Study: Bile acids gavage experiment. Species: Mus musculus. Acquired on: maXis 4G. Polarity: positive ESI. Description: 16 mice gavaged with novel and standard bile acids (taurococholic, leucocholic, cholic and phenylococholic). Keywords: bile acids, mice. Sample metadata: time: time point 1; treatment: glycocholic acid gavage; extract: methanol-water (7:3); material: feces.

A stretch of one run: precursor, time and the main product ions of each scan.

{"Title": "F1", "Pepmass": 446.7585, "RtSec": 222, "mz": [86.1037, 101.0762, 120.0848, 145.0991, 147.1136, 173.0955, 187.1080, 191.1192, 199.1428, 219.1144, 235.1066, 260.1971, 263.1007, 264.1061, 314.1709, 334.1369, 359.2606, 362.1712], "i": [11, 21, 47, 100, 14, 25, 13, 14, 10, 14, 11, 35, 41, 16, 10, 17, 17, 40]}

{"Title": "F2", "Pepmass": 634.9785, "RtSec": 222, "mz": [173.1291, 263.1380, 279.1350, 293.1490, 295.1628, 313.1766, 323.1583, 331.1825, 341.1689, 359.1797, 377.1906, 440.2151, 470.2255, 477.2711, 506.2528, 555.2820, 585.2864, 621.3152], "i": [21, 100, 12, 27, 12, 23, 45, 28, 30, 20, 22, 27, 39, 15, 13, 30, 29, 36]}

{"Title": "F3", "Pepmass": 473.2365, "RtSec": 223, "mz": [107.0540, 114.1062, 120.0832, 131.1330, 187.1445, 219.0629, 223.0765, 255.1017, 256.1060, 297.1113, 298.1149, 315.1204, 316.1212, 325.1036, 414.1867, 415.1923, 456.2073, 473.2365], "i": [6, 30, 6, 18, 15, 9, 12, 77, 11, 100, 20, 48, 10, 11, 15, 8, 12, 72]}

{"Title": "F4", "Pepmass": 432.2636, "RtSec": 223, "mz": [86.1015, 110.0763, 120.0834, 129.1045, 130.0903, 136.0790, 147.1147, 187.1082, 199.1832, 215.1027, 216.1239, 249.1567, 260.1971, 279.0984, 328.1865, 329.1868, 378.1653, 392.1738], "i": [22, 9, 18, 12, 15, 100, 33, 19, 10, 50, 10, 22, 25, 30, 25, 10, 37, 10]}

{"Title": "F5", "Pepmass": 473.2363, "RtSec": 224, "mz": [107.0534, 114.1063, 116.0736, 120.0837, 131.1332, 187.1452, 191.0692, 219.0651, 223.0739, 255.1014, 256.1036, 290.1382, 297.1117, 298.1165, 315.1221, 316.1242, 414.1888, 473.2391], "i": [11, 38, 7, 10, 11, 10, 7, 9, 12, 77, 12, 7, 100, 23, 35, 7, 12, 41]}

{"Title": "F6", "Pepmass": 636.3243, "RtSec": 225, "mz": [263.1375, 279.1347, 293.1472, 295.1644, 313.1753, 323.1589, 331.1862, 341.1671, 346.1964, 359.1780, 377.1911, 440.2153, 470.2271, 488.2394, 506.2462, 555.2794, 585.2929, 621.3107], "i": [100, 19, 21, 18, 15, 47, 20, 28, 13, 24, 19, 22, 37, 13, 13, 26, 42, 32]}

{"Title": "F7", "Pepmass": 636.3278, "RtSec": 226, "mz": [263.1390, 264.1429, 293.1513, 303.1711, 313.1768, 323.1610, 331.1868, 341.1698, 359.1767, 377.1898, 440.2153, 470.2261, 488.2418, 506.2505, 524.2588, 555.2823, 585.2908, 621.3095], "i": [100, 9, 15, 9, 14, 31, 11, 13, 16, 29, 19, 23, 13, 10, 20, 25, 37, 26]}

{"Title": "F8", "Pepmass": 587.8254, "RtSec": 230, "mz": [142.1263, 147.1151, 180.1031, 181.1087, 187.1449, 188.1479, 215.1395, 229.0934, 260.1968, 263.1414, 305.1834, 329.1801, 344.1171, 373.2794, 457.1971, 504.3216, 585.3129, 586.3038], "i": [4, 7, 25, 3, 100, 9, 26, 8, 7, 5, 4, 3, 4, 5, 5, 4, 4, 4]}

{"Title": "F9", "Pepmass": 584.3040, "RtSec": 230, "mz": [101.0757, 116.0737, 129.1058, 130.0891, 136.0777, 180.1028, 181.0973, 187.1437, 215.1376, 228.1337, 232.1429, 245.1343, 259.1071, 260.1460, 294.1795, 344.1155, 440.1711, 451.2283], "i": [16, 19, 19, 18, 26, 58, 43, 100, 17, 13, 16, 20, 24, 13, 15, 17, 14, 14]}

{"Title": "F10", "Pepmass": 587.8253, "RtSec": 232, "mz": [87.0996, 116.0764, 136.0790, 173.1274, 180.1015, 187.1438, 215.1414, 226.1205, 229.1517, 259.1450, 263.1462, 303.1638, 305.1850, 311.1596, 345.1455, 585.3000, 586.2618, 586.3234], "i": [10, 13, 20, 12, 39, 100, 14, 11, 25, 14, 17, 12, 17, 16, 13, 13, 13, 13]}

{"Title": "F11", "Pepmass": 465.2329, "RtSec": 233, "mz": [110.0755, 120.0858, 136.0747, 156.0789, 180.1061, 187.1400, 201.1190, 254.0727, 260.1380, 272.0768, 280.1222, 341.1204, 343.1339, 360.1308, 361.1412, 377.1482, 379.1508, 465.2348], "i": [6, 6, 5, 6, 7, 5, 6, 16, 5, 5, 5, 7, 9, 6, 10, 7, 11, 100]}

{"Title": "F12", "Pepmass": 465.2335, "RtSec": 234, "mz": [110.0771, 120.0836, 147.1157, 156.0808, 158.0909, 159.0903, 173.1292, 180.1045, 187.1480, 218.0534, 236.0635, 254.0683, 272.0811, 343.1311, 359.1266, 361.1425, 379.1526, 465.2333], "i": [7, 8, 5, 5, 7, 4, 5, 6, 5, 5, 4, 22, 21, 9, 6, 13, 12, 100]}

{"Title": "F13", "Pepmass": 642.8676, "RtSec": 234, "mz": [136.0788, 184.1070, 187.1443, 195.0826, 212.1013, 215.1385, 263.1407, 285.1523, 295.1393, 296.1329, 313.1489, 381.2130, 390.2145, 408.2266, 409.2239, 426.2357, 589.3060, 642.8679], "i": [29, 26, 25, 23, 70, 21, 67, 21, 100, 22, 78, 20, 28, 75, 53, 60, 23, 27]}

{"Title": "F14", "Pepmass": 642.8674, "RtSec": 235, "mz": [136.0785, 184.1093, 187.1434, 195.0769, 199.1090, 212.1034, 213.1066, 215.1408, 285.1595, 295.1385, 313.1504, 381.2112, 390.2130, 408.2225, 409.2173, 426.2341, 589.3008, 642.8711], "i": [19, 26, 17, 19, 14, 100, 14, 21, 14, 83, 50, 19, 22, 88, 28, 33, 21, 29]}

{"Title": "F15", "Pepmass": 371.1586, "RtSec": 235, "mz": [103.0607, 119.0872, 133.0586, 211.0502, 211.1089, 239.0694, 241.0986, 242.1024, 247.1183, 251.0791, 267.1288, 269.0914, 297.0836, 301.1161, 304.1207, 323.1391, 353.1553, 371.1589], "i": [4, 6, 3, 4, 4, 3, 24, 5, 3, 6, 3, 3, 9, 4, 4, 4, 10, 100]}

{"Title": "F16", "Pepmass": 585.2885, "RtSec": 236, "mz": [108.0476, 116.0727, 120.0849, 122.0630, 138.0582, 166.0518, 167.0550, 188.1281, 210.0782, 251.1401, 263.1350, 277.1534, 295.1649, 296.1686, 323.1611, 541.2637, 542.2653, 585.2901], "i": [3, 4, 8, 8, 16, 100, 9, 3, 4, 6, 4, 4, 26, 5, 3, 7, 3, 22]}

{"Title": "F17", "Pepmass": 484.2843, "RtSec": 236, "mz": [110.0758, 114.0967, 116.0730, 124.0730, 127.1189, 147.1153, 156.0779, 163.0828, 173.1301, 180.1043, 206.1180, 207.1182, 277.1863, 318.2188, 336.2284, 338.2024, 438.2975, 482.2799], "i": [37, 19, 28, 12, 12, 25, 54, 13, 19, 42, 100, 15, 20, 46, 38, 15, 32, 13]}

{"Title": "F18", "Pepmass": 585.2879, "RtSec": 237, "mz": [86.0992, 116.0737, 120.0836, 136.0769, 138.0587, 166.0509, 167.0533, 180.1044, 181.1005, 182.0826, 251.1369, 261.1584, 263.1352, 277.1525, 295.1628, 296.1610, 541.2612, 585.2930], "i": [4, 11, 8, 5, 16, 100, 12, 6, 5, 9, 4, 4, 7, 8, 12, 4, 8, 23]}

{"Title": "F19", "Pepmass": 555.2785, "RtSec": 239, "mz": [96.0488, 120.0855, 129.1108, 136.0416, 136.0763, 137.0473, 177.0616, 180.1045, 202.0826, 221.1311, 249.1193, 265.1548, 297.1460, 369.2133, 458.2252, 511.2560, 512.2620, 555.2786], "i": [4, 8, 4, 100, 7, 6, 3, 11, 3, 13, 6, 22, 4, 3, 3, 13, 3, 7]}

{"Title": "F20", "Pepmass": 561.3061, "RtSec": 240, "mz": [110.0747, 120.0839, 162.0934, 180.1021, 207.1138, 213.1308, 215.1374, 217.0997, 235.1093, 264.1390, 274.1181, 282.1793, 289.1614, 292.1269, 293.1236, 411.2015, 412.2021, 472.1693], "i": [16, 84, 15, 18, 62, 22, 15, 23, 54, 17, 100, 18, 20, 57, 15, 56, 28, 15]}

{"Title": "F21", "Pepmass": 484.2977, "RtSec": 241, "mz": [95.0640, 110.0766, 116.0741, 120.0873, 136.0760, 156.0793, 159.0944, 175.1159, 187.1476, 193.1224, 194.1308, 208.0634, 223.1423, 293.2103, 438.2925, 439.2964, 464.3087, 484.2956], "i": [15, 100, 20, 11, 12, 53, 26, 14, 19, 12, 13, 12, 11, 17, 48, 16, 29, 60]}

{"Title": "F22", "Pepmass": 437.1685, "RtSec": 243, "mz": [84.0864, 86.1037, 105.0754, 116.0759, 120.0900, 136.0734, 180.1059, 181.1012, 213.1252, 267.0978, 306.0521, 349.0750, 361.0912, 367.0814, 378.0956, 379.1009, 420.1426, 437.1682], "i": [6, 5, 5, 6, 6, 7, 6, 5, 6, 5, 5, 14, 6, 10, 100, 20, 15, 8]}

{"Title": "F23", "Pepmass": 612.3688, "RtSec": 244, "mz": [86.1016, 157.1374, 180.1015, 185.1297, 242.1493, 270.1818, 318.1690, 327.2410, 328.2444, 340.1894, 341.2227, 355.2345, 383.2598, 426.3008, 454.3033, 455.3066, 609.3201, 610.3359], "i": [16, 74, 17, 100, 68, 27, 12, 47, 13, 11, 21, 51, 11, 13, 47, 16, 12, 19]}

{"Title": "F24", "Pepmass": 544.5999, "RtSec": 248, "mz": [86.1019, 120.0831, 133.0348, 136.0775, 159.0925, 178.0874, 178.1227, 215.1366, 221.1253, 229.1561, 246.1534, 253.1507, 291.1672, 291.2116, 319.1630, 319.1996, 432.2777, 542.2637], "i": [41, 20, 18, 28, 34, 45, 97, 22, 18, 30, 65, 33, 100, 48, 40, 71, 58, 22]}

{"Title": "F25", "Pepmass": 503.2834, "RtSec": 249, "mz": [86.0990, 100.0801, 101.0778, 112.1165, 116.0740, 120.0839, 127.0913, 169.1354, 170.1401, 180.1021, 197.1294, 213.1600, 214.1632, 241.1544, 242.1555, 247.1475, 263.1380, 264.1402], "i": [3, 10, 3, 15, 18, 26, 4, 33, 4, 4, 6, 100, 13, 23, 4, 3, 19, 3]}

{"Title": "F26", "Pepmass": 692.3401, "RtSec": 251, "mz": [110.0768, 130.0685, 131.0702, 147.1145, 159.0926, 186.0860, 187.0870, 187.1481, 235.1194, 260.1955, 303.1704, 330.1692, 345.1067, 373.2758, 374.2854, 431.1836, 504.3167, 626.2617], "i": [10, 58, 13, 30, 100, 12, 14, 17, 18, 12, 11, 11, 15, 13, 11, 11, 14, 14]}

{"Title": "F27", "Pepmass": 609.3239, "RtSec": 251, "mz": [116.0735, 120.0866, 166.0905, 206.1175, 254.1424, 300.1467, 343.1580, 344.1687, 358.1475, 359.1586, 440.2549, 466.2298, 467.2352, 468.2433, 469.2424, 591.3124, 592.3265, 609.3182], "i": [16, 18, 11, 14, 10, 9, 19, 16, 12, 36, 10, 100, 36, 32, 17, 28, 17, 10]}

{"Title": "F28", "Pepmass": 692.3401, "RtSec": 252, "mz": [86.1005, 130.0685, 131.0701, 147.1140, 159.0941, 160.0970, 187.0877, 187.1441, 215.1379, 229.1170, 235.1184, 260.1952, 373.2827, 458.1861, 504.3169, 505.3203, 626.2679, 690.3649], "i": [19, 100, 10, 33, 85, 11, 12, 30, 14, 11, 17, 29, 29, 12, 20, 11, 17, 11]}

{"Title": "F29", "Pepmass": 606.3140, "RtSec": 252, "mz": [206.1176, 207.1199, 236.1254, 263.1382, 277.1912, 278.1936, 299.1436, 359.1599, 440.2535, 441.2520, 442.2670, 458.2623, 459.2668, 466.2349, 467.2371, 468.2513, 591.3185, 606.3132], "i": [100, 9, 8, 4, 58, 12, 7, 12, 69, 18, 8, 34, 17, 16, 6, 3, 6, 10]}

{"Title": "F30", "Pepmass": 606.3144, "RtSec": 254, "mz": [149.0609, 205.1343, 206.1181, 207.1208, 222.1127, 236.1273, 277.1899, 278.1960, 293.1865, 299.1406, 359.1580, 440.2522, 441.2548, 442.2625, 458.2621, 459.2658, 466.2324, 606.3183], "i": [2, 2, 100, 11, 5, 6, 45, 7, 6, 6, 8, 47, 16, 5, 31, 9, 4, 6]}

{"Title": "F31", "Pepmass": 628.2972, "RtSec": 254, "mz": [130.0921, 136.0812, 140.0686, 173.1405, 180.1011, 181.1060, 201.1252, 211.1015, 227.1826, 240.1571, 263.1395, 303.1641, 353.0991, 499.2661, 625.2549, 625.3212, 626.2949, 628.2972], "i": [2, 2, 2, 2, 4, 3, 2, 2, 2, 1, 1, 1, 1, 2, 2, 2, 2, 100]}

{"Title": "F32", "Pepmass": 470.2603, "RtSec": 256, "mz": [110.0743, 120.0836, 126.0924, 156.0802, 166.0870, 180.1028, 253.0942, 269.1078, 272.1531, 285.1646, 315.1678, 343.1661, 344.1715, 345.1810, 346.1741, 422.3032, 468.3029, 470.2628], "i": [9, 6, 7, 5, 18, 11, 6, 6, 5, 7, 9, 7, 26, 100, 14, 6, 12, 36]}

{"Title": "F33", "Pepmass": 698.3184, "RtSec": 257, "mz": [116.0731, 180.1031, 263.1378, 274.0964, 293.1362, 298.1842, 301.1526, 325.1558, 333.0568, 389.1922, 408.1564, 450.1649, 451.1709, 452.1599, 573.2451, 574.2416, 575.2508, 698.3177], "i": [6, 16, 7, 7, 9, 7, 13, 6, 15, 6, 9, 100, 38, 8, 18, 16, 12, 48]}

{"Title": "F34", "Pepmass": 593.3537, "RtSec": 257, "mz": [86.1014, 142.1253, 147.1165, 187.1452, 188.1469, 215.1394, 216.1405, 254.1491, 258.1419, 272.1607, 357.2500, 385.2411, 399.2291, 513.3167, 554.2430, 572.2612, 590.3549, 591.3232], "i": [24, 28, 16, 100, 15, 70, 14, 46, 18, 28, 33, 32, 15, 14, 76, 27, 15, 17]}

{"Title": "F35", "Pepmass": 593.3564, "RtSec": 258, "mz": [86.1010, 142.1243, 147.1147, 169.1360, 187.1444, 188.1499, 215.1383, 216.1406, 254.1499, 272.1588, 357.2443, 385.2383, 386.2497, 389.2394, 554.2437, 555.2490, 591.3268, 593.3514], "i": [24, 28, 19, 17, 100, 23, 84, 26, 57, 42, 41, 29, 14, 20, 49, 16, 15, 25]}

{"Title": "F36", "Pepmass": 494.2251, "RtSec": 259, "mz": [86.1024, 120.0816, 125.0043, 159.0911, 175.1145, 176.0887, 180.1005, 183.1183, 184.0748, 202.0843, 204.0854, 251.1519, 308.1096, 354.1350, 361.1607, 369.1425, 491.3087, 494.2279], "i": [16, 12, 10, 10, 10, 9, 19, 9, 100, 59, 9, 10, 9, 8, 8, 8, 10, 28]}

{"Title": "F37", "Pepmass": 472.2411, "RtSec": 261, "mz": [124.0807, 168.0683, 180.1033, 181.1050, 303.1711, 347.1564], "i": [3, 7, 100, 10, 7, 11]}

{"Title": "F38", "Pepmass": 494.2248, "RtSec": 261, "mz": [104.1125, 116.0738, 120.0840, 121.0895, 124.0781, 125.0057, 147.0646, 147.1188, 157.1045, 180.1042, 184.0741, 202.0846, 203.0921, 313.1542, 325.1471, 355.0829, 447.2732, 494.2240], "i": [6, 21, 44, 7, 6, 7, 6, 8, 6, 10, 100, 57, 9, 8, 6, 13, 7, 23]}

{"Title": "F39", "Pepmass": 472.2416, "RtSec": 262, "mz": [120.0853, 124.0785, 166.0876, 168.0678, 180.1040, 181.1075, 185.1325, 247.0846, 256.0204, 287.1387, 303.1655, 304.1759, 333.1670, 347.1613, 349.1651, 351.1805, 369.1848, 469.2964], "i": [4, 4, 4, 7, 100, 14, 4, 5, 4, 3, 11, 5, 4, 11, 4, 4, 3, 3]}

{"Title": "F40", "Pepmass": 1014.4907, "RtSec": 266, "mz": [207.0625, 315.1086, 334.1682, 374.2497, 489.3139, 591.3164, 592.3182, 593.3321, 594.3292, 595.3421, 615.3209, 616.3076, 637.3002, 663.2766, 664.7596, 711.2568, 803.4102, 831.1862], "i": [3, 4, 4, 4, 6, 25, 16, 100, 45, 9, 6, 8, 4, 3, 5, 4, 4, 4]}

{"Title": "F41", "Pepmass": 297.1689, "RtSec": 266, "mz": [110.0630, 124.0784, 125.0834, 126.0932, 136.0798, 137.0815, 164.0722, 180.1054, 211.1234, 212.1300, 225.1409, 226.1399, 270.1369, 271.1410, 283.1425, 284.1563, 285.1591, 286.1630], "i": [21, 36, 13, 20, 19, 7, 32, 13, 19, 15, 17, 7, 12, 8, 18, 8, 100, 15]}

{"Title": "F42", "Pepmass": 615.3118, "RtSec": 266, "mz": [136.0773, 190.0862, 202.0840, 207.1143, 235.1079, 313.1490, 315.1651, 321.1560, 325.1508, 365.1459, 366.1539, 367.1588, 490.2285, 491.2376, 492.2464, 612.3020, 613.2985, 615.3103], "i": [23, 9, 36, 21, 19, 24, 18, 12, 36, 100, 51, 16, 51, 45, 29, 11, 46, 93]}

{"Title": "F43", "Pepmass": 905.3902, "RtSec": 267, "mz": [191.0725, 244.1304, 265.1540, 303.1710, 371.2597, 374.2364, 440.2198, 463.1870, 469.2459, 480.1785, 552.4100, 591.3063, 593.3368, 594.3401, 615.3124, 665.5149, 903.3760, 905.3943], "i": [2, 1, 1, 1, 1, 1, 1, 2, 1, 1, 1, 2, 8, 2, 1, 1, 2, 100]}

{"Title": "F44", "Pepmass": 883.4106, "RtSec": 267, "mz": [229.1566, 250.1431, 267.1713, 315.1331, 323.0899, 324.0895, 347.1571, 422.1547, 439.1861, 440.1892, 493.1960, 589.2511, 590.2530, 593.3337, 617.2439, 618.2476, 619.2454, 883.4138], "i": [3, 8, 6, 6, 32, 6, 4, 4, 27, 9, 7, 18, 6, 5, 100, 37, 8, 8]}

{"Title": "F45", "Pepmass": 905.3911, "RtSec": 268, "mz": [180.1066, 199.1061, 217.1074, 243.1108, 263.1347, 267.1720, 325.1676, 357.2018, 436.1295, 469.1583, 482.2242, 560.1675, 574.2593, 592.3173, 593.3327, 595.3505, 903.3695, 905.3911], "i": [5, 5, 3, 5, 5, 4, 4, 3, 3, 4, 9, 4, 4, 4, 12, 4, 11, 100]}

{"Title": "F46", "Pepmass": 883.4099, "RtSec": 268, "mz": [267.1635, 298.1026, 315.1315, 323.0886, 324.0943, 422.1586, 437.1604, 438.1740, 439.1838, 440.1915, 458.1556, 493.1989, 589.2563, 590.2589, 615.2332, 617.2473, 618.2520, 883.4106], "i": [8, 8, 12, 50, 16, 9, 12, 9, 37, 14, 7, 16, 18, 7, 8, 100, 27, 12]}

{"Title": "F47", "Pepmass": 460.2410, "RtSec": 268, "mz": [77.0454, 116.0740, 120.0838, 121.0858, 158.0635, 170.1187, 180.0981, 187.1507, 198.1152, 206.1261, 228.0241, 228.0456, 253.0864, 271.0961, 344.1713, 369.0671, 370.0746, 387.0780], "i": [12, 33, 100, 18, 9, 31, 14, 12, 17, 10, 12, 26, 24, 10, 12, 24, 11, 12]}

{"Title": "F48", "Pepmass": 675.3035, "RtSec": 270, "mz": [105.0739, 121.0860, 124.0777, 175.1210, 180.1039, 181.1084, 303.1682, 305.1870, 366.2345, 383.1253, 384.1314, 468.2442, 469.2662, 470.2619, 471.2714, 548.1985, 591.3281, 673.2774], "i": [4, 3, 3, 6, 65, 14, 14, 9, 3, 100, 19, 6, 3, 14, 3, 4, 4, 7]}

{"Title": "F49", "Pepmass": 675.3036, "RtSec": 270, "mz": [115.0899, 136.0780, 165.0582, 180.1029, 181.1076, 201.1213, 215.1323, 263.1426, 303.1715, 305.1850, 383.1262, 384.1280, 385.1277, 386.1174, 468.2444, 470.2607, 471.2598, 673.3453], "i": [2, 3, 3, 100, 10, 3, 3, 5, 8, 6, 100, 17, 7, 3, 3, 10, 4, 3]}

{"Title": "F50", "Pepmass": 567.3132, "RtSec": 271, "mz": [96.0513, 116.0759, 120.0848, 177.0585, 180.0969, 205.0972, 234.1473, 244.1307, 261.1239, 301.1168, 311.1719, 312.1805, 322.1511, 339.1659, 564.3589, 565.3034, 565.3821, 567.3178], "i": [27, 20, 25, 13, 19, 14, 32, 14, 18, 12, 100, 25, 15, 20, 16, 12, 35, 80]}

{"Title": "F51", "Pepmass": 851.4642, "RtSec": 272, "mz": [169.0985, 245.1865, 282.1798, 292.1302, 411.1988, 412.2009, 413.2745, 414.2784, 439.1904, 439.2236, 536.2449, 573.3040, 607.2933, 702.3524, 720.3604, 721.3801, 808.0108, 851.4724], "i": [16, 14, 26, 8, 16, 10, 100, 24, 7, 6, 8, 6, 9, 7, 13, 10, 8, 35]}

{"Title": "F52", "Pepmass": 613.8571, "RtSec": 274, "mz": [157.1358, 177.0538, 180.1028, 217.0810, 232.1407, 245.0761, 246.0863, 303.1736, 316.1122, 317.1115, 345.2267, 401.2086, 429.1958, 430.2059, 571.3986, 611.3031, 611.3736, 612.2731], "i": [13, 21, 17, 36, 32, 100, 30, 23, 79, 28, 37, 18, 32, 16, 18, 14, 16, 16]}

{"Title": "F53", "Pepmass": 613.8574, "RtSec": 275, "mz": [177.0565, 180.1031, 185.1295, 217.0831, 232.1362, 245.0777, 263.1330, 316.1122, 317.1141, 345.2225, 429.1974, 445.3373, 458.3181, 459.3141, 528.2549, 571.3817, 611.3712, 612.2983], "i": [15, 36, 14, 17, 25, 68, 11, 100, 17, 27, 45, 12, 14, 10, 14, 20, 15, 16]}

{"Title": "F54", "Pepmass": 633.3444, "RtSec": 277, "mz": [120.0834, 147.0700, 180.1043, 229.1541, 264.1249, 265.1214, 287.2041, 325.1516, 329.1462, 330.1520, 341.1805, 345.1291, 377.2046, 378.2150, 405.2036, 485.1772, 518.2878, 631.3118], "i": [11, 6, 8, 17, 100, 11, 6, 13, 38, 9, 8, 6, 70, 9, 16, 6, 6, 9]}

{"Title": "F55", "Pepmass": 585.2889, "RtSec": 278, "mz": [86.1036, 116.0747, 120.0841, 154.0882, 180.0959, 182.0831, 184.0942, 210.0733, 250.1688, 267.1761, 295.1633, 296.1743, 315.1317, 323.1580, 324.1716, 442.2382, 493.2319, 583.3625], "i": [10, 15, 25, 19, 11, 47, 21, 12, 9, 11, 100, 23, 14, 85, 10, 14, 19, 14]}

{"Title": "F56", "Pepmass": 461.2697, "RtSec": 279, "mz": [105.0732, 134.1009, 137.0668, 148.0632, 151.0790, 156.0736, 157.0985, 180.1089, 191.0903, 211.1142, 258.1566, 274.1942, 331.2144, 389.2494, 390.2561, 403.0030, 459.2744, 461.2709], "i": [6, 7, 7, 13, 7, 7, 6, 6, 6, 7, 6, 6, 8, 100, 14, 7, 7, 55]}

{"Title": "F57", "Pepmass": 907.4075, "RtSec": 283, "mz": [136.0771, 147.1175, 180.1013, 187.1133, 223.0598, 303.1653, 319.1828, 335.2168, 348.1665, 371.2601, 390.1930, 417.1379, 438.2699, 463.2823, 506.2292, 594.3250, 740.2820, 907.4069], "i": [8, 8, 24, 8, 9, 25, 10, 10, 10, 10, 10, 10, 8, 10, 8, 8, 9, 100]}

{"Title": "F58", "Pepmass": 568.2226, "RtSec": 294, "mz": [355.2576, 373.2798, 393.2032, 411.2197, 429.2242, 445.2227, 447.2400, 448.2454, 465.2506, 466.2567, 509.1841, 510.1830, 527.1941, 528.1942, 529.1880, 545.2075, 546.2043, 566.3779], "i": [49, 15, 16, 63, 73, 14, 83, 19, 28, 17, 51, 14, 100, 30, 16, 40, 17, 12]}

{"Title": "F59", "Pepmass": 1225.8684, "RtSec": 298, "mz": [355.2612, 356.2656, 373.2721, 374.2764, 391.2819, 392.2859, 409.2925, 410.2960, 817.5815, 818.5837, 819.5875, 820.5880], "i": [8, 2, 28, 7, 22, 6, 13, 3, 100, 52, 14, 2]}

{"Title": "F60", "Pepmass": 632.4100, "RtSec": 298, "mz": [81.0768, 173.1329, 225.1085, 338.2567, 355.2161, 355.2611, 356.2631, 373.2726, 374.2743, 375.2625, 391.2795, 431.2747, 432.2852, 447.2420, 449.2964, 465.2473, 630.2706, 632.4143], "i": [5, 5, 6, 8, 6, 100, 25, 56, 13, 5, 10, 78, 11, 9, 5, 6, 5, 24]}

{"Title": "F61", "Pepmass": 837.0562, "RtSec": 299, "mz": [355.2616, 356.2654, 373.2717, 374.2749, 391.2829, 426.3195, 427.3201, 429.2581, 431.2744, 432.2773, 433.2805, 449.2844, 632.4114, 632.9145, 633.4138, 837.0607], "i": [9, 3, 18, 5, 6, 11, 4, 4, 100, 19, 2, 3, 11, 11, 5, 2]}

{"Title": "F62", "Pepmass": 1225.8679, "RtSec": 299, "mz": [355.2619, 356.2655, 373.2719, 374.2758, 391.2816, 392.2844, 407.2776, 409.2917, 410.2945, 799.5671, 800.5709, 817.5800, 818.5837, 819.5859, 820.5891], "i": [10, 3, 42, 10, 29, 8, 5, 14, 4, 4, 2, 100, 48, 13, 2]}

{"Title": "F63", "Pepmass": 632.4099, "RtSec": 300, "mz": [159.1152, 161.1311, 177.0539, 319.2421, 337.2458, 353.2495, 355.2586, 356.2620, 373.2730, 374.2756, 391.2814, 429.2312, 431.2740, 432.2816, 447.2411, 465.2527, 483.2506, 632.4102], "i": [5, 5, 5, 5, 10, 5, 100, 12, 62, 12, 7, 6, 33, 8, 8, 5, 5, 17]}

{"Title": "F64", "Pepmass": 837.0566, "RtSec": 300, "mz": [355.2606, 356.2630, 373.2724, 374.2762, 391.2791, 426.3192, 427.3218, 429.2574, 431.2744, 432.2780, 449.2889, 632.4144, 632.9108], "i": [9, 2, 16, 4, 4, 10, 3, 8, 100, 17, 4, 2, 3]}

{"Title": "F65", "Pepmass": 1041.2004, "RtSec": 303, "mz": [355.2583, 373.2770, 374.2769, 391.2819, 431.2777, 432.2753, 630.3218, 632.2460, 632.4075, 632.9144, 633.3206, 633.4158, 836.5646, 837.0553, 837.5637, 838.0506, 839.5603, 840.5754], "i": [29, 65, 22, 16, 100, 27, 12, 8, 18, 14, 14, 9, 31, 64, 28, 17, 28, 15]}

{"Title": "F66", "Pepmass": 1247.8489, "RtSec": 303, "mz": [355.2529, 373.2700, 429.2597, 430.2596, 431.2749, 432.2780, 433.2835, 447.2636, 449.2805, 837.5375, 838.5543, 839.5634, 840.5650, 841.5637], "i": [2, 4, 13, 4, 100, 28, 5, 3, 3, 5, 6, 24, 12, 3]}

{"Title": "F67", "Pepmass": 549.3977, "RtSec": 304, "mz": [140.0837, 145.1041, 147.1191, 159.1186, 161.1359, 166.0874, 175.1173, 409.1798, 445.2008, 463.2279, 466.2660, 495.2117, 497.3588, 531.3193, 531.3887, 546.3207, 547.3648, 549.3957], "i": [4, 5, 5, 7, 4, 4, 8, 5, 10, 4, 4, 5, 4, 4, 9, 4, 5, 100]}

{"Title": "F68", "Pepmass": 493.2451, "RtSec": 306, "mz": [128.0719, 128.1099, 130.0886, 183.1861, 192.1407, 210.1476, 255.1697, 304.1527, 327.1963, 342.2018, 360.2144, 377.2421, 404.2293, 405.2321, 447.2342, 448.2443, 473.2986, 474.3067], "i": [28, 24, 30, 46, 35, 31, 100, 39, 51, 29, 24, 33, 32, 41, 35, 24, 69, 29]}

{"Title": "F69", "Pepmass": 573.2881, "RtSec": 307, "mz": [95.0891, 116.0744, 120.0865, 154.0515, 168.1022, 170.0837, 172.0982, 177.0531, 180.0996, 263.1372, 283.1644, 284.1721, 311.1612, 355.2640, 356.2675, 379.3015, 458.2082, 465.2533], "i": [12, 10, 14, 14, 10, 10, 14, 15, 8, 18, 100, 26, 24, 9, 11, 9, 8, 9]}

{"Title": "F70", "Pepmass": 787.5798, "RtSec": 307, "mz": [151.0845, 177.0550, 180.1069, 281.1668, 290.2069, 327.2350, 344.1387, 344.2518, 355.2610, 361.2826, 362.2871, 363.2830, 373.2743, 379.2920, 380.2928, 381.1502, 381.2974, 391.2891], "i": [3, 7, 3, 2, 3, 3, 2, 4, 3, 49, 16, 5, 3, 100, 24, 3, 5, 2]}

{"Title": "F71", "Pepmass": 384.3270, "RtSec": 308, "mz": [81.0743, 91.0593, 93.0737, 95.0906, 98.0667, 105.0737, 107.0878, 119.0906, 133.1051, 135.1170, 147.1185, 161.1294, 175.1482, 189.1650, 302.2854, 348.2880, 349.2914, 365.3140], "i": [10, 7, 8, 15, 8, 11, 11, 10, 8, 10, 12, 9, 6, 7, 8, 100, 26, 20]}

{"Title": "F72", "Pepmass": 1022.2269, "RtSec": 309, "mz": [355.2608, 356.2658, 373.2721, 374.2755, 391.2827, 392.2857, 393.2903, 799.5695, 817.5805, 818.5850, 819.5865, 820.5884], "i": [9, 2, 45, 11, 100, 27, 3, 2, 71, 38, 12, 2]}

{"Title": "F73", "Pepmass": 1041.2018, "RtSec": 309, "mz": [373.2715, 391.2824, 392.2836, 623.4016, 632.4120, 632.9126, 633.3182, 633.4147, 633.9172, 634.4039, 652.9245, 836.5570, 837.0620, 837.5602, 838.0623, 838.5488, 839.5635, 861.5408], "i": [9, 18, 5, 5, 100, 75, 6, 34, 12, 7, 4, 53, 56, 25, 10, 8, 5, 9]}

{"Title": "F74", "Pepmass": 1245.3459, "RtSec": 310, "mz": [373.2722, 391.2807, 426.3183, 431.2749, 432.2754, 632.4116, 632.9135, 633.4145, 817.5851, 818.5807, 836.5557, 837.0571, 837.5575, 838.0637, 838.5569, 839.5624, 840.5637, 841.5719], "i": [4, 7, 24, 32, 5, 9, 8, 5, 12, 5, 73, 66, 46, 15, 8, 100, 33, 8]}
